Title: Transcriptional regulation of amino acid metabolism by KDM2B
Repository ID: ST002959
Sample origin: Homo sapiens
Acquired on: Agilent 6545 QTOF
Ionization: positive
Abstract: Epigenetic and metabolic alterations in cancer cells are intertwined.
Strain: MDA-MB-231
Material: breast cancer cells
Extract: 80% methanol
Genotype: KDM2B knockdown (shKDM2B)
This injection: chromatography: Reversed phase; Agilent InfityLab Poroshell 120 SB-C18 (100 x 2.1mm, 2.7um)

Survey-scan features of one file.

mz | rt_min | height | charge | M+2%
362.289 | 15.48 | 2.7e5 | - | -
287.221 | 15.48 | 2.3e5 | - | -
221.153 | 15.50 | 8.4e5 | 1 | -
334.221 | 15.50 | 1.5e5 | - | -
452.320 | 15.51 | 2.7e5 | 1 | -
288.253 | 15.52 | 1.1e6 | 1 | -
375.218 | 15.52 | 4.7e5 | - | -
443.112 | 15.52 | 3.8e5 | 1 | -
209.153 | 15.52 | 3.4e5 | - | -
497.159 | 15.52 | 2.3e5 | 1 | -
298.081 | 15.52 | 1.7e5 | - | -
352.259 | 15.52 | 1.5e5 | - | -
133.079 | 15.53 | 1.1e6 | - | -
426.320 | 15.53 | 5.7e5 | - | -
215.182 | 15.53 | 3.4e5 | - | -
299.232 | 15.53 | 1.9e5 | - | -
538.350 | 15.54 | 3.6e5 | 1 | -
343.192 | 15.54 | 1.6e5 | - | -
431.384 | 15.56 | 7.2e5 | 1 | -
269.210 | 15.56 | 3.7e5 | - | -
417.347 | 15.56 | 2.1e5 | 1 | -
314.268 | 15.56 | 1.6e5 | - | -
243.194 | 15.57 | 5.9e5 | - | -
471.107 | 15.57 | 2.8e5 | 1 | -
281.247 | 15.57 | 1.7e5 | - | -
260.221 | 15.57 | 1.4e5 | - | -
297.289 | 15.58 | 1.2e6 | 1 | -
198.185 | 15.59 | 1.6e5 | - | -
301.140 | 15.60 | 3.5e5 | - | -
352.247 | 15.60 | 2.9e5 | - | -
111.080 | 15.60 | 1.7e5 | - | -
245.193 | 15.60 | 1.5e5 | - | -
251.200 | 15.60 | 1.5e5 | - | -
346.134 | 15.60 | 1.4e5 | - | -
286.236 | 15.61 | 6.1e5 | - | -
150.026 | 15.61 | 3.0e5 | - | -
315.252 | 15.61 | 2.4e5 | - | -
205.085 | 15.62 | 1.1e6 | 1 | -
288.252 | 15.62 | 8.1e5 | - | -
325.320 | 15.62 | 7.6e5 | 1 | -
323.232 | 15.62 | 3.6e5 | - | -
290.232 | 15.62 | 1.8e5 | - | -
362.253 | 15.62 | 1.8e5 | - | -
330.169 | 15.64 | 9.8e5 | 1 | -
386.232 | 15.64 | 3.1e5 | 1 | -
274.273 | 15.64 | 2.4e5 | - | -
335.124 | 15.64 | 2.2e5 | - | -
127.072 | 15.64 | 2.2e5 | - | -
316.283 | 15.64 | 1.8e5 | - | -
334.294 | 15.65 | 1.6e5 | - | -
284.294 | 15.67 | 3.2e5 | - | -
281.247 | 15.67 | 1.9e5 | - | -
197.189 | 15.67 | 1.5e5 | - | -
306.193 | 15.68 | 6.9e5 | - | -
407.126 | 15.68 | 6.4e5 | 1 | -
264.195 | 15.68 | 3.8e5 | - | -
394.269 | 15.68 | 2.7e5 | - | -
380.242 | 15.68 | 2.3e5 | - | -
366.263 | 15.68 | 1.9e5 | - | -
251.138 | 15.68 | 1.8e5 | - | -
270.242 | 15.68 | 1.8e5 | - | -
391.153 | 15.68 | 1.6e5 | - | -
426.320 | 15.68 | 1.4e5 | - | -
269.247 | 15.71 | 8.3e5 | - | -
286.273 | 15.71 | 3.9e5 | - | -
507.143 | 15.71 | 3.8e5 | 1 | -
289.236 | 15.71 | 2.0e5 | - | -
83.086 | 15.71 | 2.0e5 | - | -
538.350 | 15.71 | 1.6e5 | - | -
548.207 | 15.71 | 1.5e5 | - | -
335.232 | 15.73 | 2.7e5 | - | -
303.206 | 15.73 | 2.1e5 | - | -
150.026 | 15.73 | 1.4e5 | - | -
362.289 | 15.74 | 1.5e5 | - | -
281.294 | 15.76 | 4.6e5 | 1 | -
288.216 | 15.76 | 4.2e5 | - | -
469.127 | 15.76 | 3.6e5 | 1 | -
241.216 | 15.78 | 3.7e5 | - | -
330.262 | 15.78 | 2.6e5 | - | -
404.300 | 15.78 | 1.5e5 | - | -
160.990 | 15.79 | 1.6e5 | - | -
372.309 | 15.79 | 1.4e5 | - | -
461.077 | 15.80 | 3.5e5 | 1 | 38
261.184 | 15.80 | 3.3e5 | - | -
163.133 | 15.80 | 1.9e5 | - | -
274.273 | 15.82 | 2.3e5 | - | -
436.326 | 15.82 | 1.7e5 | - | -
275.105 | 15.83 | 2.6e5 | - | -
453.367 | 15.83 | 2.2e5 | 1 | -
233.189 | 15.83 | 1.9e5 | - | -
478.337 | 15.83 | 1.6e5 | - | -
378.274 | 15.84 | 6.7e5 | 1 | -
289.191 | 15.84 | 6.1e5 | - | -
322.248 | 15.84 | 4.5e5 | - | -
163.111 | 15.84 | 3.9e5 | - | -
351.238 | 15.84 | 1.5e5 | - | -
248.200 | 15.84 | 1.4e5 | - | -
364.294 | 15.86 | 1.4e6 | 1 | -
323.232 | 15.86 | 1.1e6 | 1 | -
391.131 | 15.86 | 1.0e6 | 1 | 14
369.135 | 15.86 | 6.9e5 | 1 | 27
259.166 | 15.86 | 4.8e5 | - | -
351.124 | 15.86 | 3.9e5 | 1 | -
353.162 | 15.86 | 3.7e5 | 1 | -
308.232 | 15.86 | 2.9e5 | - | -
350.280 | 15.86 | 2.5e5 | - | -
375.158 | 15.86 | 2.2e5 | - | -
203.142 | 15.86 | 1.9e5 | - | -
285.241 | 15.86 | 1.9e5 | - | -
429.439 | 15.86 | 1.7e5 | - | -
319.098 | 15.86 | 1.5e5 | - | -
337.108 | 15.87 | 5.3e5 | 1 | -
383.149 | 15.87 | 1.8e5 | - | -
321.166 | 15.87 | 1.5e5 | - | -
326.377 | 15.88 | 1.3e6 | 1 | -
362.252 | 15.88 | 1.8e5 | - | -
279.206 | 15.89 | 8.7e5 | - | -
382.315 | 15.89 | 3.0e5 | - | -
334.221 | 15.89 | 2.4e5 | - | -
311.305 | 15.89 | 1.7e5 | - | -
315.195 | 15.90 | 7.4e5 | - | -
249.184 | 15.91 | 6.7e5 | 1 | -
266.211 | 15.91 | 2.4e5 | - | -
417.320 | 15.91 | 1.9e5 | - | -
207.174 | 15.91 | 1.8e5 | - | -
360.361 | 15.93 | 1.2e6 | 1 | -
257.210 | 15.93 | 5.0e5 | - | -
330.336 | 15.93 | 3.7e5 | - | -
314.268 | 15.93 | 3.5e5 | - | -
251.200 | 15.93 | 2.0e5 | - | -
342.299 | 15.93 | 1.9e5 | - | -
260.221 | 15.93 | 1.9e5 | - | -
297.241 | 15.94 | 6.0e5 | 1 | -
276.216 | 15.94 | 2.4e5 | - | -
287.221 | 15.94 | 2.3e5 | - | -
290.231 | 15.94 | 1.4e5 | - | -
273.205 | 15.95 | 3.6e5 | - | -
426.341 | 15.95 | 3.1e5 | - | -
339.344 | 15.95 | 1.8e5 | - | -
252.159 | 15.95 | 1.5e5 | - | -
206.166 | 15.96 | 1.5e5 | - | -
312.325 | 15.97 | 1.0e6 | 1 | -
269.210 | 15.97 | 2.4e5 | - | -
324.216 | 15.97 | 1.5e5 | - | -
350.340 | 15.98 | 4.7e5 | 1 | -
594.158 | 15.98 | 2.8e5 | 1 | -
348.274 | 15.98 | 2.8e5 | 1 | -
358.294 | 15.98 | 2.8e5 | - | -
241.226 | 15.98 | 2.7e5 | - | -
334.294 | 15.98 | 2.3e5 | - | -
297.289 | 16.00 | 7.9e5 | - | -
225.221 | 16.00 | 6.4e5 | - | -
270.242 | 16.00 | 3.2e5 | - | -
470.368 | 16.00 | 2.8e5 | 1 | -
357.171 | 16.00 | 2.6e5 | - | -
256.226 | 16.01 | 8.0e5 | - | -
359.257 | 16.01 | 1.4e5 | - | -
181.038 | 16.02 | 6.6e5 | - | -
233.189 | 16.02 | 2.4e5 | - | -
439.153 | 16.02 | 1.5e5 | - | -
302.232 | 16.03 | 5.4e5 | - | -
346.331 | 16.03 | 3.3e5 | - | -
406.138 | 16.03 | 2.9e5 | 1 | 20
514.393 | 16.03 | 2.4e5 | 1 | -
301.236 | 16.03 | 2.1e5 | - | -
287.221 | 16.03 | 2.0e5 | - | -
304.247 | 16.04 | 5.8e5 | 1 | -
389.111 | 16.04 | 4.9e5 | 1 | 20
315.252 | 16.04 | 4.6e5 | - | -
339.263 | 16.04 | 3.7e5 | - | -
241.216 | 16.07 | 3.3e5 | - | -
299.305 | 16.08 | 1.2e6 | 1 | -
335.232 | 16.08 | 7.6e5 | - | -
313.273 | 16.08 | 3.9e5 | - | -
380.290 | 16.08 | 2.0e5 | - | -
558.421 | 16.08 | 1.8e5 | - | -
173.028 | 16.08 | 1.8e5 | - | -
303.206 | 16.09 | 3.7e5 | - | -
344.315 | 16.10 | 2.5e5 | 1 | -
444.308 | 16.10 | 1.9e5 | - | -
441.132 | 16.11 | 1.4e6 | 1 | 4
253.226 | 16.11 | 9.2e5 | 1 | -
362.289 | 16.12 | 3.0e5 | - | -
385.133 | 16.12 | 2.3e5 | - | -
284.188 | 16.12 | 2.2e5 | - | -
394.134 | 16.14 | 1.5e5 | - | -
237.221 | 16.15 | 3.7e5 | 1 | -
133.079 | 16.16 | 1.5e6 | - | -
107.049 | 16.16 | 1.2e6 | - | -
290.268 | 16.16 | 8.5e5 | - | -
273.242 | 16.16 | 3.3e5 | - | -
275.221 | 16.16 | 1.7e5 | - | -
336.227 | 16.17 | 1.2e6 | 1 | -
252.195 | 16.17 | 9.9e5 | - | -
364.258 | 16.17 | 6.9e5 | 1 | -
341.182 | 16.17 | 4.6e5 | 1 | -
128.107 | 16.17 | 3.9e5 | - | -
176.093 | 16.17 | 2.0e5 | - | -
112.112 | 16.17 | 1.8e5 | - | -
117.102 | 16.18 | 3.6e5 | - | -
300.289 | 16.18 | 2.7e5 | - | -
383.126 | 16.18 | 2.6e5 | - | -
373.257 | 16.18 | 2.4e5 | - | -
390.284 | 16.18 | 2.3e5 | - | -
253.215 | 16.19 | 7.8e5 | - | -
257.210 | 16.19 | 4.5e5 | - | -
219.047 | 16.19 | 4.0e5 | 1 | -
402.357 | 16.19 | 2.8e5 | 1 | -
209.189 | 16.19 | 1.4e5 | - | -
278.174 | 16.21 | 6.6e5 | - | -
327.252 | 16.21 | 2.4e5 | - | -
303.230 | 16.21 | 1.7e5 | - | -
265.215 | 16.21 | 1.4e5 | - | -
325.320 | 16.22 | 1.4e6 | - | -
411.122 | 16.22 | 3.5e5 | 1 | -
114.091 | 16.22 | 2.7e5 | - | -
298.273 | 16.23 | 7.3e5 | - | -
241.226 | 16.23 | 4.0e5 | - | -
429.112 | 16.24 | 6.5e5 | 1 | -
306.263 | 16.24 | 4.7e5 | - | -
90.092 | 16.24 | 2.0e5 | - | -
348.252 | 16.25 | 3.9e5 | 1 | -
339.335 | 16.26 | 5.2e5 | 1 | -
257.246 | 16.26 | 3.4e5 | - | -
268.263 | 16.26 | 2.1e5 | - | -
199.180 | 16.28 | 7.8e5 | - | -
227.211 | 16.28 | 2.2e5 | - | -
233.189 | 16.28 | 1.9e5 | - | -
327.007 | 16.29 | 4.4e5 | 1 | -
273.205 | 16.29 | 2.2e5 | - | -
519.142 | 16.30 | 3.0e5 | 1 | -
326.324 | 16.31 | 2.8e5 | - | -
253.215 | 16.32 | 1.3e6 | 1 | -
235.205 | 16.32 | 4.0e5 | - | -
369.125 | 16.32 | 3.4e5 | 1 | -
386.151 | 16.32 | 1.5e5 | - | -
264.252 | 16.32 | 1.5e5 | - | -
287.221 | 16.33 | 9.7e5 | - | -
111.117 | 16.33 | 6.4e5 | - | -
353.351 | 16.33 | 4.7e5 | - | -
309.203 | 16.33 | 1.4e5 | - | -
468.307 | 16.35 | 5.0e5 | 1 | -
459.394 | 16.35 | 1.6e5 | 1 | -
374.288 | 16.35 | 1.4e5 | - | -
310.913 | 16.36 | 2.3e5 | - | -
139.111 | 16.36 | 1.5e5 | - | -
390.284 | 16.37 | 1.7e5 | - | -
307.189 | 16.38 | 3.6e5 | - | -
214.216 | 16.39 | 8.4e5 | - | -
308.279 | 16.39 | 2.2e5 | - | -
276.216 | 16.42 | 2.7e5 | - | -
255.231 | 16.44 | 1.3e6 | - | -
290.268 | 16.44 | 6.0e5 | - | -
236.073 | 16.44 | 5.5e5 | - | -
352.304 | 16.44 | 4.4e5 | - | -
332.330 | 16.45 | 5.0e5 | - | -
297.241 | 16.47 | 8.5e5 | - | -
384.345 | 16.47 | 5.7e5 | 1 | -
258.242 | 16.47 | 5.6e5 | 1 | -
314.268 | 16.47 | 4.6e5 | - | -
295.226 | 16.47 | 4.2e5 | - | -
311.257 | 16.47 | 4.0e5 | - | -
403.231 | 16.47 | 3.8e5 | - | -
334.309 | 16.47 | 1.9e5 | - | -
342.299 | 16.47 | 1.5e5 | - | -
400.304 | 16.47 | 1.5e5 | - | -
141.958 | 16.49 | 1.2e6 | - | -
396.330 | 16.49 | 8.1e5 | 1 | 7
330.262 | 16.49 | 4.6e5 | - | -
309.326 | 16.49 | 3.4e5 | - | -
358.294 | 16.49 | 2.1e5 | - | -
301.236 | 16.49 | 1.8e5 | - | -
173.028 | 16.49 | 1.5e5 | - | -
253.215 | 16.50 | 1.4e6 | 1 | -
235.205 | 16.50 | 7.7e5 | 1 | -
293.208 | 16.50 | 3.0e5 | - | -
217.194 | 16.50 | 1.7e5 | - | -
302.268 | 16.51 | 7.0e5 | 1 | -
257.210 | 16.51 | 4.4e5 | - | -
359.314 | 16.51 | 2.7e5 | - | -
485.122 | 16.51 | 2.0e5 | 1 | -
341.304 | 16.51 | 1.4e5 | - | -
299.258 | 16.52 | 1.4e6 | 1 | -
239.200 | 16.52 | 2.9e5 | 1 | -
256.226 | 16.52 | 2.6e5 | - | -
263.236 | 16.53 | 5.0e5 | 1 | -
344.315 | 16.53 | 2.8e5 | - | -
301.215 | 16.53 | 1.8e5 | - | -
329.267 | 16.53 | 1.8e5 | - | -
321.239 | 16.53 | 1.8e5 | - | -
372.346 | 16.54 | 3.9e5 | - | -
320.242 | 16.54 | 1.5e5 | - | -
200.200 | 16.54 | 1.4e5 | - | -
484.384 | 16.56 | 4.3e5 | 1 | -
172.987 | 16.57 | 1.7e5 | - | -
197.153 | 16.57 | 1.4e5 | - | -
528.410 | 16.59 | 4.4e5 | 1 | -
290.268 | 16.59 | 4.1e5 | - | -
237.221 | 16.59 | 2.6e5 | - | -
339.206 | 16.59 | 2.5e5 | - | -
163.133 | 16.59 | 2.2e5 | - | -
273.242 | 16.59 | 1.7e5 | - | -
121.101 | 16.59 | 1.4e5 | - | -
162.989 | 16.60 | 1.1e6 | - | -
468.307 | 16.60 | 4.4e5 | 1 | -
531.407 | 16.60 | 3.8e5 | - | -
211.169 | 16.60 | 2.4e5 | - | -
547.398 | 16.60 | 2.0e5 | - | -
293.174 | 16.60 | 1.5e5 | - | -
358.366 | 16.61 | 4.7e5 | - | -
198.185 | 16.61 | 3.7e5 | - | -
564.428 | 16.61 | 3.5e5 | 1 | -
386.325 | 16.61 | 3.5e5 | - | -
259.190 | 16.61 | 2.9e5 | - | -
181.158 | 16.61 | 1.9e5 | - | -
408.307 | 16.61 | 1.6e5 | - | -
405.299 | 16.61 | 1.6e5 | - | -
213.184 | 16.61 | 1.5e5 | - | -
242.211 | 16.63 | 9.3e5 | - | -
226.179 | 16.63 | 8.8e5 | - | -
243.194 | 16.63 | 6.6e5 | - | -
209.153 | 16.63 | 5.5e5 | 1 | -
505.144 | 16.63 | 5.0e5 | 1 | -
173.132 | 16.63 | 3.1e5 | - | -
572.436 | 16.63 | 3.0e5 | 1 | -
193.158 | 16.63 | 2.1e5 | - | -
111.080 | 16.63 | 2.0e5 | - | -
437.373 | 16.63 | 1.6e5 | - | -
576.409 | 16.63 | 1.5e5 | - | -
473.394 | 16.63 | 1.4e5 | - | -
95.086 | 16.64 | 3.8e5 | - | -
459.415 | 16.64 | 3.5e5 | 1 | -
191.142 | 16.64 | 1.9e5 | - | -
160.989 | 16.64 | 1.4e5 | - | -
208.169 | 16.64 | 1.4e5 | - | -
616.463 | 16.65 | 2.5e5 | 1 | -
315.173 | 16.65 | 2.3e5 | - | -
390.284 | 16.66 | 1.2e6 | - | -
325.320 | 16.66 | 4.5e5 | 1 | -
171.989 | 16.66 | 3.0e5 | - | -
329.210 | 16.66 | 2.5e5 | - | -
163.132 | 16.66 | 2.0e5 | - | -
399.346 | 16.66 | 1.7e5 | - | -
660.487 | 16.66 | 1.5e5 | 1 | -
160.005 | 16.67 | 8.3e5 | - | -
221.189 | 16.67 | 2.3e5 | - | -
420.153 | 16.67 | 1.5e5 | - | -
298.346 | 16.68 | 6.1e5 | - | -
192.979 | 16.68 | 6.0e5 | - | -
494.322 | 16.68 | 3.6e5 | 1 | -
186.981 | 16.68 | 2.7e5 | - | -
235.169 | 16.68 | 2.7e5 | - | -
362.289 | 16.68 | 1.7e5 | - | -
328.214 | 16.71 | 2.7e5 | - | -
374.362 | 16.72 | 1.9e5 | - | -
319.156 | 16.72 | 1.8e5 | - | -
284.331 | 16.73 | 6.9e5 | - | -
430.407 | 16.73 | 1.4e5 | - | -
288.252 | 16.74 | 1.3e6 | 1 | -
253.215 | 16.74 | 9.8e5 | 1 | -
314.268 | 16.74 | 7.1e5 | - | -
225.221 | 16.74 | 5.4e5 | - | -
327.336 | 16.74 | 4.4e5 | - | -
293.208 | 16.74 | 2.6e5 | - | -
134.035 | 16.74 | 1.6e5 | - | -
316.283 | 16.75 | 1.2e6 | - | -
396.240 | 16.75 | 1.2e6 | 1 | -
379.214 | 16.75 | 1.6e5 | - | -
255.231 | 16.77 | 1.2e6 | 1 | -
402.375 | 16.77 | 3.3e5 | - | -
370.330 | 16.77 | 1.9e5 | - | -
270.314 | 16.77 | 1.5e5 | - | -
278.887 | 16.78 | 1.7e5 | - | -
324.289 | 16.78 | 1.5e5 | - | -
273.242 | 16.78 | 1.5e5 | - | -
223.205 | 16.79 | 3.4e5 | 1 | -
317.267 | 16.79 | 2.7e5 | - | -
414.357 | 16.79 | 1.4e5 | - | -
272.257 | 16.81 | 3.9e5 | - | -
298.273 | 16.81 | 2.8e5 | - | -
339.206 | 16.82 | 6.2e5 | 1 | -
430.388 | 16.82 | 3.4e5 | - | -
165.988 | 16.85 | 5.9e5 | - | -
367.367 | 16.86 | 4.0e5 | - | -
400.378 | 16.86 | 2.9e5 | - | -
716.435 | 16.86 | 2.0e5 | 1 | -
383.139 | 16.87 | 1.2e6 | 1 | -
372.346 | 16.87 | 7.7e5 | 1 | -
400.167 | 16.87 | 4.6e5 | 1 | -
428.197 | 16.87 | 2.7e5 | 1 | -
300.289 | 16.87 | 2.0e5 | - | -
330.263 | 16.87 | 1.9e5 | - | -
281.258 | 16.88 | 1.4e6 | 1 | -
480.156 | 16.88 | 2.1e5 | - | -
463.130 | 16.88 | 1.5e5 | - | -
456.228 | 16.88 | 1.4e5 | - | -
388.392 | 16.89 | 1.3e6 | 1 | -
261.241 | 16.89 | 1.9e5 | - | -
278.268 | 16.89 | 1.8e5 | - | -
293.174 | 16.89 | 1.6e5 | - | -
